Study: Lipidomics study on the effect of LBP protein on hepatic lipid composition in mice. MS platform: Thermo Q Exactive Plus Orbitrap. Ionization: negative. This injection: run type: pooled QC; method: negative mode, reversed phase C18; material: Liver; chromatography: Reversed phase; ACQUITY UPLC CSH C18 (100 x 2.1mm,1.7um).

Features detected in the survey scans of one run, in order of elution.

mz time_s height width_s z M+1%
215.0202 2 1.1e5 53 - -
631.0711 52 5.2e5 5 - -
769.1743 54 5.9e5 5 - -
609.1204 54 3.1e5 5 - -
330.0443 55 8.3e5 7 - -
827.2627 55 5.2e5 8 1 46
848.1846 55 5.0e5 4 - -
1007.3264 55 4.2e5 6 - -
337.0756 55 4.1e5 6 - -
721.1963 55 4.1e5 5 - -
845.2731 55 2.5e5 5 - -
1169.3743 55 2.1e5 5 - -
489.1429 55 2.1e5 11 - -
873.2683 55 2.1e5 5 - -
370.9720 56 7.7e5 7 - -
609.1865 56 6.9e5 7 - -
392.0857 56 6.5e5 6 - -
696.1594 56 5.9e5 7 - -
771.2381 56 5.6e5 7 - -
775.1693 56 5.3e5 4 - -
445.0698 56 4.8e5 7 - -
623.0959 56 4.3e5 7 - -
421.0328 56 4.1e5 5 - -
425.1272 56 3.9e5 11 - -
286.0583 56 3.2e5 8 - -
249.0194 56 2.2e5 8 - -
864.1579 56 2.2e5 6 - -
258.0544 57 9.3e5 6 - -
302.0637 57 8.9e5 4 - -
383.1171 57 8.2e5 11 - -
512.2655 57 7.5e5 7 - -
269.0428 57 7.5e5 10 - -
395.0929 57 6.3e5 3 - -
286.9759 57 6.1e5 8 - -
534.1073 57 5.9e5 6 - -
323.0861 57 5.6e5 6 - -
429.1228 57 5.5e5 10 - -
795.1766 57 5.4e5 12 - -
461.0438 57 5.1e5 7 - -
618.1550 57 5.0e5 11 - -
208.9835 57 4.3e5 7 - -
376.0989 57 4.2e5 6 - -
683.2212 57 4.2e5 10 - -
712.1340 57 3.8e5 8 - -
817.2429 57 3.6e5 6 - -
443.1379 57 3.5e5 10 - -
247.0383 57 3.5e5 4 - -
301.5403 57 3.3e5 12 - -
298.0206 58 7.6e5 5 - -
529.1545 58 7.3e5 6 - -
214.0468 58 7.1e5 9 - -
347.0573 58 7.1e5 6 - -
281.0857 58 5.4e5 8 - -
362.1178 58 4.6e5 3 - -
414.0673 58 4.4e5 7 - -
302.0989 58 3.9e5 11 - -
282.0824 58 3.9e5 7 - -
496.2700 58 2.9e5 7 - -
268.0681 58 2.8e5 9 - -
244.0571 58 2.2e5 4 - -
351.0325 59 8.9e5 7 - -
328.1048 59 7.4e5 5 - -
218.1014 59 7.0e5 6 - -
344.1325 59 6.0e5 5 - -
278.0911 59 5.8e5 4 - -
550.0815 59 4.6e5 6 - -
487.1752 59 4.6e5 7 - -
340.1227 59 4.3e5 4 - -
263.0753 59 4.1e5 9 - -
325.1231 59 3.9e5 6 - -
313.9946 59 3.7e5 5 - -
323.0963 59 3.2e5 6 - -
419.0198 59 2.7e5 9 - -
288.0739 59 2.6e5 6 - -
325.0394 59 2.4e5 6 - -
523.0858 59 2.1e5 13 - -
327.0911 59 2.0e5 11 - -
225.0598 60 8.7e5 13 - -
211.0805 60 6.4e5 8 - -
276.0754 60 5.4e5 5 - -
263.0387 60 5.1e5 6 - -
306.0857 60 5.0e5 5 - -
219.0121 60 4.9e5 6 - -
294.0824 60 4.6e5 6 - -
236.0192 60 4.6e5 6 - -
539.0597 60 4.4e5 10 1 21
620.2944 60 3.7e5 6 - -
409.0934 60 3.6e5 12 - -
356.1187 60 3.0e5 8 - -
460.1638 60 2.9e5 6 - -
220.0806 60 2.9e5 6 - -
343.9412 60 2.8e5 6 - -
242.0778 60 2.8e5 15 - -
283.1013 60 2.5e5 6 - -
555.0335 60 2.5e5 9 - -
311.0477 60 2.4e5 5 - -
484.1727 60 1.8e5 6 - -
403.0455 60 1.5e5 5 - -
300.1001 60 1.3e5 5 - -
297.1108 62 6.0e5 9 - -
